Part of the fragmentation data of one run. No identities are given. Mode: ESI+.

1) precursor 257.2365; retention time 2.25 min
{103.074=86|111.117=58|117.091=56|121.101=56|125.094=100|131.104=78|135.114=54|173.151=51|187.168=53|201.184=73}

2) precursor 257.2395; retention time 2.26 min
{103.074=100|117.090=47|121.101=35|125.096=43|131.104=62|139.110=30|145.119=35|149.131=56|173.152=30|187.168=30}

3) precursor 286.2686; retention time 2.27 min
{103.075=92|111.076=59|111.117=56|117.091=71|131.106=57|167.143=100|201.183=93|215.196=60|229.211=53|265.248=95}

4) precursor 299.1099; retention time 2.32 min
{103.075=6|109.100=4|123.117=4|137.129=6|145.117=4|239.235=14|257.246=100|258.250=16|275.257=26|276.261=7}

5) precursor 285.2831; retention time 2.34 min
{101.059=38|103.074=100|117.089=49|121.099=32|123.118=37|135.116=51|153.126=34|201.182=60|215.197=40|283.148=56}

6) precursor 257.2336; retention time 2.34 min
{103.075=87|111.080=59|117.092=77|125.096=50|135.115=69|139.110=96|159.134=75|173.151=100|187.166=53|219.206=67}

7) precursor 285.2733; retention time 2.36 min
{103.075=10|125.095=8|131.106=8|135.115=8|139.111=8|173.153=7|187.169=8|201.183=7|283.150=14|285.277=100}

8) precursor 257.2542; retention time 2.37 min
{95.085=83|103.075=100|111.080=49|117.090=65|125.096=46|137.132=45|139.110=45|159.135=39|163.146=35|167.142=35}

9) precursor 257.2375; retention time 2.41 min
{103.075=100|109.102=27|111.079=31|117.090=81|123.116=40|125.094=36|131.104=38|139.109=31|149.131=28|187.166=38}

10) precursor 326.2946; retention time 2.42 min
{113.131=6|137.130=5|167.178=5|191.182=5|247.237=5|249.257=5|267.268=15|285.277=100|286.281=20|303.286=26}

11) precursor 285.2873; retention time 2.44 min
{103.074=65|135.113=71|139.111=100|153.126=57|163.146=88|173.153=60|187.171=56|215.202=77|243.227=58|283.147=85}

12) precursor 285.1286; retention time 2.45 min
{103.075=98|117.090=58|125.093=52|131.106=54|139.112=52|149.130=79|201.184=52|247.238=44|283.146=100|285.129=73}

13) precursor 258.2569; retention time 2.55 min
{103.075=100|117.089=60|125.095=38|135.116=63|139.113=41|145.116=39|163.147=79|173.152=42|201.183=51|219.208=55}

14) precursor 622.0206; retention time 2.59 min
{257.130=7|295.144=10|325.160=8|337.179=8|382.260=8|513.169=7|540.001=23|549.217=7|558.009=12|622.026=100}

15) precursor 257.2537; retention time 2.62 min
{97.101=62|103.075=100|107.082=59|109.096=86|111.079=62|117.089=82|149.132=98|187.170=65|205.175=68|219.209=67}

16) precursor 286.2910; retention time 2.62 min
{103.074=100|111.081=42|111.117=47|117.092=81|121.100=48|125.096=46|135.117=92|153.126=65|205.190=48|229.208=91}

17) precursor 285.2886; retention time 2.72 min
{103.074=87|109.098=79|117.091=94|125.093=67|131.107=100|135.114=51|173.151=66|187.168=52|201.181=60|215.197=71}

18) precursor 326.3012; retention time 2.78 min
{103.074=5|109.101=5|111.113=5|123.116=6|139.112=5|173.150=6|267.265=18|285.276=100|286.282=29|303.288=31}

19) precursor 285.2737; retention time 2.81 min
{103.073=80|121.100=78|159.139=82|163.144=59|167.141=57|173.153=65|177.162=55|201.183=84|215.197=100|229.210=76}

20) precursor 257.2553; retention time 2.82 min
{97.101=37|103.075=100|117.090=41|131.107=71|139.113=34|145.119=35|149.130=56|167.133=41|201.186=41|219.209=39}

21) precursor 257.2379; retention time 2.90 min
{95.086=71|103.075=60|107.088=45|109.100=51|139.113=65|143.104=52|167.137=68|173.148=100|215.196=48|237.221=75}

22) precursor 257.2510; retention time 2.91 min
{103.074=100|117.092=27|131.107=28|135.117=30|145.122=41|149.132=30|159.138=26|167.141=29|201.183=47|237.220=28}

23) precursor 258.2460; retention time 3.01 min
{97.063=34|103.074=32|111.117=31|117.093=32|145.121=32|149.129=38|173.155=62|201.182=41|225.148=33|258.248=100}

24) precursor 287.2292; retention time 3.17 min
{103.076=16|109.103=15|111.117=12|139.113=14|149.132=13|184.168=100|185.174=25|195.171=17|219.195=12|285.277=72}

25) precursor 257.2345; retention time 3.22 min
{97.064=48|101.056=55|103.074=100|117.088=74|125.095=58|131.109=51|139.110=48|173.151=38|180.099=36|187.169=44}

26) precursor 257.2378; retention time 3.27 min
{103.075=94|117.089=100|121.099=54|123.117=71|153.125=54|159.138=65|181.117=60|187.166=67|219.215=65|237.217=56}

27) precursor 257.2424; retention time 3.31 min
{103.075=25|109.101=15|115.075=12|117.089=22|132.104=12|143.106=10|153.123=11|219.211=12|237.222=14|257.246=100}

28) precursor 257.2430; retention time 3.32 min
{95.086=13|103.075=28|118.094=11|121.102=13|123.118=14|131.106=13|149.133=11|173.158=12|219.211=13|257.245=100}

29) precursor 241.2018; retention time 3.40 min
{95.085=5|97.101=4|109.102=13|123.115=9|151.148=4|191.139=4|209.151=6|225.112=3|239.236=5|241.202=100}

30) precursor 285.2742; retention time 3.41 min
{103.076=25|109.099=15|111.079=15|117.089=15|187.172=17|188.171=13|201.183=17|223.201=15|244.231=19|285.277=100}

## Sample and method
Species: Homo sapiens
MS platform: maXis
Preparation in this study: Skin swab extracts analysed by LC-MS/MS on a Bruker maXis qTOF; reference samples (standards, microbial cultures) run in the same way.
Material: skin swab
Project: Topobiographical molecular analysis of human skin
